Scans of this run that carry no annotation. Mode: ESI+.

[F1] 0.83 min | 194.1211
194.121  1.00
176.110  0.10
170.973  0.21
156.958  0.02
152.962  0.01
147.957  0.02
142.978  0.08
141.970  0.11
119.962  0.01
118.954  0.03
115.006  0.02
108.961  0.01
96.995  0.21
82.933  0.04
78.984  0.01

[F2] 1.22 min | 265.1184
265.120  1.00
247.135  0.02
247.108  0.11
247.074  0.02
237.087  0.01
229.123  0.01
229.099  0.01
221.129  0.03
221.108  0.01
219.113  0.04
205.098  0.01
203.118  0.01
203.081  0.01
179.081  0.01
147.080  0.01
145.049  0.01
131.044  0.01
130.041  0.01
127.039  0.02
125.023  0.01
123.080  0.01
122.071  0.02
121.065  0.01
99.044  0.01
97.028  0.02
96.044  0.01
85.029  0.03
81.034  0.01

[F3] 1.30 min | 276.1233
276.125  1.00
258.136  0.01
258.114  0.03
258.085  0.01
232.145  0.03
232.108  0.03
232.072  0.01
230.116  0.03
216.123  0.30
186.128  0.01
186.076  0.09
184.091  0.01
168.066  0.13
162.076  0.02
144.065  0.15
138.055  0.71
126.055  0.12
116.070  0.02
115.075  0.04
109.029  0.02
102.055  0.09
99.044  0.01
98.060  0.05
97.065  0.01
97.029  0.02
96.044  0.05
84.044  0.05
81.034  0.01

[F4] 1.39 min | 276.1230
276.121  1.00
259.107  0.01
258.108  0.04
258.083  0.01
241.067  0.01
232.132  0.02
232.106  0.02
230.116  0.03
216.123  0.32
186.076  0.07
184.090  0.01
172.111  0.01
168.065  0.11
162.076  0.03
144.066  0.11
138.055  0.62
127.039  0.01
126.091  0.01
126.055  0.11
116.070  0.03
115.075  0.04
109.029  0.01
102.055  0.10
98.060  0.04
97.065  0.01
96.044  0.04
84.044  0.05
81.034  0.01

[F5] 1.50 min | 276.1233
276.125  1.00
258.110  0.04
258.084  0.01
232.149  0.02
232.109  0.01
230.116  0.03
216.123  0.14
216.102  0.02
214.122  0.01
188.092  0.01
186.128  0.01
186.076  0.08
184.091  0.02
168.065  0.10
162.077  0.01
144.066  0.11
138.055  0.60
127.039  0.01
126.055  0.10
116.071  0.01
115.075  0.01
109.028  0.01
102.055  0.04
98.060  0.04
97.028  0.02
96.044  0.04
84.045  0.03
81.034  0.01

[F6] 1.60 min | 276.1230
276.125  1.00
259.109  0.01
258.114  0.04
258.086  0.01
248.130  0.01
241.070  0.01
232.149  0.02
232.108  0.02
231.112  0.01
231.076  0.01
230.118  0.03
217.111  0.01
216.123  0.04
216.102  0.02
214.123  0.01
202.107  0.01
202.086  0.01
188.092  0.01
186.128  0.01
186.076  0.02
168.066  0.03
144.065  0.02
138.055  0.13
126.055  0.03
102.055  0.01
96.044  0.01
84.081  0.01
84.044  0.01

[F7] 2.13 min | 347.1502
330.124  0.09
329.142  1.00
329.077  0.06
319.158  0.03
313.097  0.06
312.114  0.03
303.174  0.05
303.136  0.11
301.145  0.06
301.117  0.04
300.112  0.15
288.112  0.04
287.107  0.05
286.135  0.14
285.161  0.04
285.125  0.06
284.119  0.04
276.113  0.07
274.133  0.03
273.126  0.17
272.118  0.08
260.119  0.09
259.110  0.29
150.079  0.11
149.071  0.18
111.044  0.10
86.097  0.05
83.049  0.03

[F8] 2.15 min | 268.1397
268.139  1.00
251.139  0.02
251.103  0.01
250.129  0.14
250.108  0.01
250.071  0.02
232.098  0.01
224.176  0.01
224.118  0.01
223.144  0.01
223.109  0.01
222.113  0.01
222.076  0.01
209.128  0.01
204.101  0.01
204.065  0.01
195.050  0.02
178.086  0.01
176.110  0.07
176.071  0.01
171.014  0.41
166.086  0.01
164.070  0.01
153.003  0.05
140.107  0.02
138.091  0.01
97.065  0.01
84.081  0.01

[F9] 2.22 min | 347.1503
330.128  0.06
329.142  1.00
319.158  0.04
311.132  0.04
303.174  0.04
303.137  0.10
301.149  0.07
301.113  0.06
300.113  0.16
287.103  0.05
286.135  0.17
285.125  0.05
284.119  0.05
276.114  0.06
273.126  0.18
272.118  0.09
269.093  0.04
260.118  0.10
259.111  0.33
257.129  0.03
208.133  0.03
150.079  0.13
149.071  0.21
122.059  0.03
111.044  0.04
109.065  0.03
86.096  0.03
84.081  0.04

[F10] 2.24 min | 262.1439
262.146  1.00
245.091  0.01
244.134  0.04
244.109  0.40
227.091  0.01
218.129  0.38
218.094  0.01
217.097  0.01
217.061  0.16
216.114  0.44
204.101  0.02
203.131  0.01
202.086  0.01
198.127  0.01
191.082  0.08
190.086  0.01
189.066  0.11
188.107  0.01
173.071  0.43
167.033  0.01
160.112  0.01
152.057  0.03
146.084  0.05
145.076  0.07
136.075  0.01
120.080  0.01
110.060  0.01
81.033  0.01

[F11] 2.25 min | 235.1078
235.109  1.00
218.079  0.02
217.134  0.03
217.097  0.14
217.062  0.06
207.111  0.03
207.076  0.06
193.098  0.02
191.153  0.02
191.116  0.03
191.081  0.12
190.085  0.02
189.103  0.03
189.067  0.03
176.071  0.02
175.087  0.03
160.076  0.02
147.045  0.03
146.060  0.10
139.039  0.02
125.023  0.17
122.060  0.02
111.092  0.06
103.039  0.04
89.060  0.03
87.044  0.02
84.081  0.02
81.034  0.10

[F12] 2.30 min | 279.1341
279.136  1.00
262.112  0.02
261.124  0.16
261.087  0.03
243.113  0.02
235.143  0.03
235.106  0.01
233.129  0.05
233.093  0.01
219.113  0.02
217.133  0.02
217.098  0.01
215.139  0.07
215.119  0.01
187.108  0.01
169.133  0.02
152.071  0.01
149.023  0.02
146.060  0.04
141.102  0.03
136.076  0.12
120.081  0.01
116.071  0.13
99.044  0.01
86.096  0.01
85.028  0.01
84.081  0.01
81.034  0.01

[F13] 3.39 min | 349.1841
349.180  1.00
332.155  0.02
332.114  0.02
331.158  0.60
331.092  0.02
317.152  0.01
317.116  0.03
313.153  0.01
313.116  0.02
305.191  0.02
305.151  0.03
304.119  0.02
303.172  0.02
303.136  0.04
303.096  0.02
289.118  0.02
287.141  0.03
285.121  0.02
257.086  0.01
246.148  0.02
215.105  0.02
211.120  0.02
197.096  0.01
138.091  0.02
135.092  0.02
135.081  0.01
128.082  0.02
119.086  0.01

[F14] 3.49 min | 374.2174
374.215  0.63
356.207  0.22
356.151  0.13
356.121  0.02
339.144  0.02
339.106  0.02
338.197  0.02
338.139  0.02
330.177  0.02
321.127  0.02
321.102  0.02
314.140  0.03
311.113  0.02
296.128  0.03
283.175  0.05
239.149  0.02
236.149  1.00
177.112  0.03
175.097  0.03
162.113  0.04
144.102  0.09
133.086  0.09
131.070  0.08
113.060  0.02
111.080  0.02
93.070  0.07
89.060  0.15
87.044  0.21

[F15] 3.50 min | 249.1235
249.126  1.00
232.132  0.01
232.096  0.02
231.151  0.02
231.113  0.54
221.129  0.02
221.093  0.02
217.097  0.02
213.103  0.05
205.097  0.01
204.103  0.01
203.119  0.06
203.082  0.02
190.086  0.01
189.105  0.02
188.094  0.01
185.107  0.12
175.088  0.02
161.096  0.01
159.092  0.02
158.060  0.08
147.080  0.01
147.044  0.33
119.049  0.02
107.085  0.01
103.123  0.03
86.096  0.03
86.060  0.01

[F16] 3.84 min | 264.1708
264.168  0.69
250.090  0.02
247.144  0.04
246.162  0.06
246.112  0.05
246.073  0.03
235.144  0.09
232.117  0.04
218.116  0.04
218.080  0.03
217.133  0.03
204.100  0.02
193.133  0.79
183.102  0.03
176.107  0.50
175.123  0.03
164.107  0.07
146.096  0.02
143.081  0.96
126.055  0.04
122.096  0.49
121.084  0.08
120.081  0.07
117.074  0.06
116.070  0.11
114.055  1.00
105.070  0.47
89.071  0.06

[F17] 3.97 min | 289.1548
289.156  0.63
271.144  0.03
271.108  0.07
271.073  0.01
257.128  1.00
245.129  0.01
243.113  0.02
242.105  0.03
229.134  0.11
216.102  0.01
214.110  0.03

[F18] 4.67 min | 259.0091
227.118  1.00
213.983  0.06
199.123  0.04
184.099  0.06

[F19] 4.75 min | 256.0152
256.015  0.10
238.099  1.00
220.089  0.02
184.052  0.05
182.036  0.01
167.049  0.11
167.027  0.03
166.042  0.09
139.031  0.08
131.073  0.05

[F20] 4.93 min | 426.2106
409.190  0.23
409.140  0.03
391.177  0.06
391.139  0.14
373.166  0.05
373.128  0.06
363.144  0.09
355.155  0.02
349.129  0.02
345.171  0.03
345.134  0.07
331.118  0.02
327.160  0.03
327.123  0.04
317.139  0.03
303.123  0.03
301.144  0.03
299.134  0.19
285.113  0.03
281.121  0.03
271.133  0.02
269.124  0.43
257.118  0.03
173.096  0.02
159.077  0.03
141.066  1.00
113.071  0.05
109.065  0.02

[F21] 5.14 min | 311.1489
293.138  0.56
275.128  0.46
265.143  0.30
247.132  0.44
233.117  1.00
229.122  0.16
219.137  0.18
215.107  0.12
205.122  0.16
201.127  0.11
191.106  0.11
187.111  0.15
177.091  0.15
173.096  0.10
159.117  0.11
151.075  0.11
149.096  0.14
149.060  0.17
139.075  0.34
135.080  0.09
127.075  0.56
125.060  0.12
123.080  0.09
121.065  0.13
119.086  0.10
109.065  0.17
99.044  0.11
81.070  0.10

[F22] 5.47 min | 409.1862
392.179  0.62
391.182  1.00
391.137  0.85
373.166  0.90
373.122  0.54
363.142  0.75
345.169  0.87
345.132  0.74
331.153  0.50
327.158  0.65
317.138  0.50
299.127  0.52
285.148  0.50
267.138  0.49
257.116  0.54
229.122  0.53
215.107  0.58
187.111  0.60
173.096  0.55
171.117  0.49
161.096  0.53
151.075  0.62
147.080  0.49
135.081  0.69
125.060  0.50
123.080  0.60
109.065  0.64
107.086  0.53

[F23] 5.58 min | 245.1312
245.132  0.26
227.129  0.01
189.068  0.21
188.065  0.09
171.058  1.00
170.054  0.47
169.061  0.01
163.112  0.01
155.107  0.01
154.031  0.03
153.028  0.02
139.112  0.01
121.101  0.03
117.064  0.01
116.056  0.01
111.080  0.01
109.101  0.02
95.085  0.01
93.070  0.01
83.086  0.01

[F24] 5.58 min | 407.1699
407.167  1.00
389.198  0.25
389.159  0.94
375.154  0.29
371.192  0.23
371.149  0.52
361.165  0.44
343.155  0.63
329.140  0.26
325.144  0.38
311.129  0.23
301.143  0.34
297.149  0.33
283.133  0.46
255.138  0.29
241.123  0.25
213.127  0.27
199.111  0.27
189.091  0.28
173.096  0.27
161.096  0.24
149.096  0.24
147.080  0.23
145.101  0.23
135.080  0.26
119.085  0.28
109.065  0.36
107.086  0.26

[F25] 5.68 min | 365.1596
365.157  1.00
347.187  0.24
347.149  0.57
329.175  0.27
329.138  0.34
319.154  0.31
305.140  0.18
301.180  0.17
301.144  0.35
287.128  0.29
283.169  0.18
283.133  0.23
273.149  0.20
259.132  0.26
255.138  0.20
241.122  0.22
213.128  0.22
199.112  0.19
181.049  0.26
171.117  0.18
157.101  0.19
135.081  0.21
133.101  0.19
123.080  0.18
121.101  0.29
119.086  0.20
109.065  0.25
107.086  0.19

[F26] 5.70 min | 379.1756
379.172  1.00
362.164  0.22
361.164  0.66
361.126  0.29
344.152  0.23
343.154  0.37
333.170  0.28
315.159  0.50
315.123  0.18
301.144  0.20
297.148  0.28
273.149  0.22
269.153  0.25
255.138  0.26
229.122  0.20
227.143  0.18
227.107  0.22
213.127  0.22
203.107  0.19
187.112  0.18
161.096  0.19
157.101  0.19
151.075  0.18
135.080  0.22
123.080  0.20
119.085  0.19
109.065  0.23
107.086  0.22

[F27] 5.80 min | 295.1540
295.151  1.00
277.143  0.54
277.106  0.18
259.133  0.28
249.148  0.26
249.112  0.18
235.132  0.19
231.138  0.27
217.122  0.30
203.106  0.15
193.085  0.14
189.127  0.19
189.090  0.17
175.112  0.15
171.117  0.14
165.127  0.28
161.096  0.18
157.101  0.14
149.096  0.14
123.080  0.17
119.085  0.16
109.065  0.20
107.085  0.19
99.044  0.14
97.065  0.15
95.086  0.14
95.049  0.18
93.070  0.13

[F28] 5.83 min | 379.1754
379.171  1.00
361.165  0.64
361.126  0.24
343.154  0.37
333.170  0.29
333.131  0.22
315.160  0.45
301.143  0.26
297.148  0.29
287.164  0.19
273.149  0.20
273.112  0.18
269.154  0.22
255.138  0.29
241.122  0.21
229.122  0.18
227.107  0.21
213.127  0.21
187.112  0.20
171.116  0.18
161.096  0.19
151.075  0.18
135.080  0.22
133.101  0.20
123.080  0.21
119.085  0.19
109.065  0.22
107.085  0.21

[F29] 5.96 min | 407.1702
407.167  1.00
390.156  0.28
389.198  0.31
389.157  0.82
371.186  0.41
371.148  0.43
361.165  0.55
343.191  0.29
343.154  0.58
329.138  0.28
325.180  0.28
325.143  0.34
315.159  0.32
301.143  0.38
297.149  0.33
283.133  0.45
269.153  0.28
255.138  0.32
241.122  0.34
213.127  0.29
203.106  0.28
173.096  0.31
161.096  0.31
151.075  0.30
135.080  0.31
123.080  0.37
119.086  0.29
109.065  0.34

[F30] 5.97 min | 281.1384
281.136  0.91
263.163  0.38
263.128  1.00
245.153  0.34
245.117  0.44
235.132  0.58
221.144  0.39
221.117  0.47
217.122  0.66
203.106  0.71
189.127  0.48
189.091  0.28
181.122  0.25
177.091  0.28
175.112  0.49
163.112  0.25
161.096  0.35
147.117  0.25
147.080  0.24
135.080  0.31
133.101  0.33
123.080  0.32
121.101  0.28
119.086  0.31
109.101  0.34
109.065  0.31
107.086  0.26
93.070  0.25

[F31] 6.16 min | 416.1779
416.177  1.00
398.165  0.14
381.151  0.02
367.139  0.01
363.184  0.01
363.142  0.01
353.161  0.01
335.149  0.01
324.148  0.07
303.020  0.07
285.010  0.60
268.978  0.18
266.999  0.04
250.129  0.22
229.002  0.03
227.022  0.02
165.091  0.01
151.075  0.01
149.096  0.01
133.101  0.01
125.060  0.01
123.080  0.01
121.101  0.01
119.086  0.01
109.065  0.01
107.086  0.01
99.044  0.01
95.049  0.01

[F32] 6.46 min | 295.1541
295.152  0.73
277.143  0.67
263.128  0.23
259.133  0.33
249.148  0.29
235.132  0.26
231.138  0.42
221.117  0.24
219.101  0.35
217.122  0.37
203.107  0.22
191.106  0.23
189.127  0.24
189.091  0.18
175.112  0.22
171.117  0.21
161.096  0.22
135.080  0.25
133.101  0.20
127.039  1.00
125.096  0.22
119.086  0.22
111.080  0.19
109.065  0.26
107.086  0.28
99.044  0.25
95.086  0.23
93.070  0.19

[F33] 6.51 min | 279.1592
279.156  1.00
261.149  0.43
261.112  0.19
243.138  0.18
233.153  0.16
233.117  0.19
219.138  0.19
219.102  0.17
215.143  0.15
215.107  0.16
205.013  0.17
201.127  0.22
191.106  0.15
187.112  0.15
177.091  0.15
173.132  0.16
173.096  0.15
159.117  0.16
159.081  0.13
151.075  0.13
145.101  0.16
119.086  0.16
109.065  0.16
107.086  0.12
99.044  0.18
95.086  0.15
93.070  0.13
81.070  0.14

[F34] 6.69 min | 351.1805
351.178  1.00
333.206  0.36
333.170  0.70
315.159  0.48
305.175  0.32
287.164  0.48
273.149  0.33
227.143  0.33
211.132  0.69
193.122  0.48
175.112  0.39
171.116  0.31
165.091  0.32
162.055  0.36
157.101  0.34
153.091  1.00
149.096  0.34
135.080  0.43
133.101  0.44
123.080  0.40
121.101  0.32
119.085  0.39
109.101  0.36
109.065  0.43
107.085  0.46
99.044  0.59
95.085  0.40
93.070  0.36

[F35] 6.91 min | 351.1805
351.177  1.00
333.207  0.55
333.169  0.89
315.196  0.49
315.159  0.52
305.175  0.37
287.164  0.58
273.149  0.45
245.154  0.43
203.107  0.34
171.117  0.36
161.096  0.41
159.117  0.41
149.096  0.43
145.101  0.42
135.080  0.43
133.101  0.42
123.080  0.42
121.101  0.41
119.085  0.45
109.101  0.41
109.065  0.41
107.086  0.55
105.070  0.36
99.044  0.38
95.086  0.41
95.049  0.40
93.070  0.34

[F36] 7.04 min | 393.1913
393.186  0.64
375.180  1.00
357.169  0.22
347.185  0.35
329.174  0.25
314.182  0.21
287.164  0.21
269.153  0.23
249.148  0.30
231.138  0.21
189.127  0.31
179.107  0.71
171.117  0.21
165.091  0.34
161.096  0.23
149.096  0.22
145.101  0.23
137.096  0.50
135.080  0.24
133.101  0.26
125.060  0.22
123.080  0.23
119.085  0.28
109.101  0.32
107.085  0.25
99.044  0.25
95.085  0.22
95.049  0.21

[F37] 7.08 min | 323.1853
323.182  0.69
305.174  1.00
305.137  0.44
287.164  0.43
277.180  0.26
259.169  0.27
175.112  0.26
161.096  0.35
149.096  0.27
145.101  0.25
135.080  0.26
133.101  0.34
123.080  0.30
121.101  0.31
119.085  0.34
115.075  0.27
109.101  0.35
109.065  0.37
107.085  0.41
105.070  0.30
102.063  0.29
101.060  0.55
99.044  0.33
95.085  0.32
95.049  0.25
93.070  0.34
83.049  0.46
81.070  0.30

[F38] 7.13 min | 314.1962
314.199  1.00
297.170  0.18
296.164  0.12
296.129  0.11
279.159  0.47
279.123  0.11
265.143  0.17
261.148  0.29
251.165  0.10
247.133  0.12
247.096  0.25
233.153  0.20
219.138  0.12
205.123  0.11
205.086  0.21
160.061  0.24
159.117  0.10
149.096  0.12
137.132  0.24
133.101  0.11
121.101  0.15
119.086  0.13
107.086  0.13
99.044  0.17
95.085  0.64
93.070  0.12
85.028  0.15
81.070  0.64

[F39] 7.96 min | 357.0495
357.053  0.01
342.997  0.27
341.017  0.04
339.159  0.01
329.125  0.03
324.986  0.13
308.168  0.01
285.009  0.02
130.086  0.01
114.073  0.04
107.085  0.01
95.086  0.01
93.037  0.03
91.057  1.00
75.026  0.02

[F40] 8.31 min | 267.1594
267.157  0.78
249.148  0.87
235.133  0.47
231.138  0.28
221.153  0.21
217.122  0.23
207.138  0.55
193.086  0.28
189.127  0.56
179.070  0.21
175.112  0.21
171.117  0.37
165.127  1.00
161.132  0.23
147.117  0.35
133.101  0.22
123.080  0.21
121.101  0.22
119.086  0.27
109.101  0.26
109.065  0.28
107.086  0.37
105.070  0.25
103.039  0.31
95.086  0.30
95.049  0.25
93.070  0.23
81.070  0.21

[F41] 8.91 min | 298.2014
298.203  0.54
281.177  0.12
280.195  0.07
263.166  0.12
249.148  0.06
245.154  0.09
235.169  0.07
235.133  0.09
234.149  0.06
203.143  0.06
189.127  0.07
185.133  0.06
171.117  0.08
161.133  0.10
155.143  0.19
147.117  0.06
145.101  0.07
137.132  0.39
133.101  0.06
131.085  0.06
121.101  0.07
116.071  1.00
109.101  0.17
107.085  0.09
102.055  0.45
95.086  0.81
93.070  0.08
81.070  0.67

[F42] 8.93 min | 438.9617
438.962  0.11
421.197  0.03
418.955  0.57
398.949  0.12
371.938  1.00
369.943  0.28
352.964  0.07
240.954  0.11
207.092  0.04
191.106  0.03
161.097  0.03
159.117  0.04
157.101  0.03
149.096  0.03
145.101  0.04
135.080  0.03
133.101  0.03
123.116  0.02
123.080  0.03
121.101  0.04
119.086  0.04
109.101  0.05
109.065  0.03
107.085  0.05
105.070  0.03
95.086  0.05
93.070  0.04
81.070  0.04

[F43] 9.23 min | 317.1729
317.173  1.00
299.200  0.29
299.164  0.26
203.143  0.28
197.132  0.10
171.117  0.12
165.091  0.12
161.096  0.15
159.117  0.15
157.101  0.11
151.075  0.12
149.096  0.11
147.117  0.13
145.101  0.13
137.096  0.11
135.080  0.13
133.101  0.15
121.101  0.23
119.085  0.18
109.101  0.19
109.065  0.13
107.085  0.20
105.070  0.16
95.085  0.19
95.049  0.13
93.070  0.16
85.065  0.13
81.070  0.19

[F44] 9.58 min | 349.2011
349.199  0.56
331.190  0.39
319.060  0.34
313.180  0.21
303.197  0.17
291.065  0.18
285.185  0.22
271.169  0.14
257.190  0.23
171.117  0.17
159.117  0.18
157.101  0.15
151.112  1.00
151.076  0.16
147.117  0.16
145.101  0.18
137.096  0.16
133.101  0.17
123.117  0.42
121.101  0.19
119.086  0.21
109.101  0.28
109.065  0.14
107.085  0.23
105.070  0.21
95.085  0.25
93.070  0.18
81.070  0.30

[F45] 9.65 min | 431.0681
431.064  0.04
415.037  0.22
413.231  0.02
399.006  0.02
367.992  0.04
344.976  1.00
326.964  0.04
167.055  0.02
159.117  0.02
157.101  0.02
155.070  0.02
149.096  0.02
147.117  0.02
145.101  0.02
133.101  0.03
123.080  0.02
121.101  0.02
119.086  0.03
114.073  0.06
109.101  0.03
109.064  0.02
107.085  0.03
105.070  0.02
95.085  0.03
93.070  0.02
93.037  0.03
91.057  0.92
81.070  0.02

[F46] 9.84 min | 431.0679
415.036  0.24
413.228  0.02
367.992  0.04
344.976  1.00
326.964  0.04
175.112  0.02
159.117  0.03
157.101  0.02
149.096  0.02
147.117  0.03
147.080  0.02
145.101  0.03
135.080  0.02
133.101  0.04
131.085  0.02
121.101  0.04
119.085  0.04
114.073  0.06
109.101  0.04
109.064  0.02
107.085  0.04
105.070  0.03
95.085  0.05
93.070  0.03
93.037  0.04
91.057  0.92
85.065  0.02
81.070  0.03

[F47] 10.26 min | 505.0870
489.056  0.04
418.995  1.00
402.964  0.14
400.984  0.11
344.976  0.02
173.132  0.02
167.055  0.32
161.096  0.02
159.117  0.03
157.101  0.02
149.096  0.02
149.045  0.12
147.117  0.02
145.101  0.02
133.101  0.03
125.096  0.02
123.117  0.02
123.080  0.02
121.101  0.03
119.086  0.03
114.073  0.03
109.101  0.03
107.086  0.03
105.070  0.02
95.086  0.04
93.070  0.03
91.057  0.41
81.070  0.03

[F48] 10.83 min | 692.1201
639.036  0.05
625.022  0.08
623.041  0.31
608.989  0.17
552.980  0.31
549.023  0.06
536.951  0.03
534.970  1.00
518.941  0.04
491.036  0.05
478.961  0.09
475.002  0.05
460.951  0.14
418.995  0.30
417.015  0.04
415.035  0.04
359.029  0.10
344.977  0.08
299.062  0.12
285.009  0.04
239.095  0.09
227.022  0.05
225.043  0.25
223.064  0.21
167.055  0.82
149.045  0.25
114.073  0.05
91.057  0.80

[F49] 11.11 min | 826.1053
773.021  0.14
758.971  0.07
757.024  0.26
742.975  0.17
686.969  0.07
668.955  0.69
654.903  0.12
612.949  0.07
594.937  0.10
552.984  0.09
534.970  0.41
491.034  0.07
478.961  0.09
460.949  0.12
418.995  0.37
417.015  0.11
415.036  0.10
359.029  0.18
344.977  0.35
299.062  0.29
285.010  0.09
239.096  0.09
225.043  0.22
223.064  0.15
167.055  0.69
149.045  0.22
114.073  0.06
91.057  1.00

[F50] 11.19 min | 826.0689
773.023  0.19
758.977  0.08
757.025  0.26
742.969  0.35
668.959  0.73
654.903  0.13
612.942  0.08
594.937  0.08
552.976  0.08
534.971  0.34
475.008  0.06
460.950  0.14
452.325  0.06
418.995  0.24
402.962  0.07
382.210  0.07
359.029  0.17
344.975  0.31
299.062  0.31
285.009  0.10
239.095  0.12
225.043  0.27
223.064  0.16
167.055  0.64
149.045  0.26
114.073  0.06
109.102  0.07
91.057  1.00

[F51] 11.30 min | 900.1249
831.040  0.06
816.992  0.06
742.974  0.15
728.915  0.07
668.954  0.10
608.991  0.19
594.935  0.07
549.019  0.06
534.969  0.15
491.034  0.10
478.961  0.10
475.003  0.07
460.951  0.07
418.994  0.30
417.016  0.07
415.038  0.15
400.981  0.06
359.028  0.15
344.976  0.31
299.061  0.26
285.010  0.06
239.095  0.09
225.043  0.19
223.064  0.10
167.055  0.43
149.045  0.17
114.073  0.09
91.057  1.00

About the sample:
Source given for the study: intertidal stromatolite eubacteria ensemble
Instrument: Q Exactive
Preparation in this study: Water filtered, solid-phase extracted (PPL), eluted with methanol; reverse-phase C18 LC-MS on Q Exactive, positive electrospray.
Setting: stromatolite barrage pool
Material: pool water (dissolved organic matter)
Site: S2
Method: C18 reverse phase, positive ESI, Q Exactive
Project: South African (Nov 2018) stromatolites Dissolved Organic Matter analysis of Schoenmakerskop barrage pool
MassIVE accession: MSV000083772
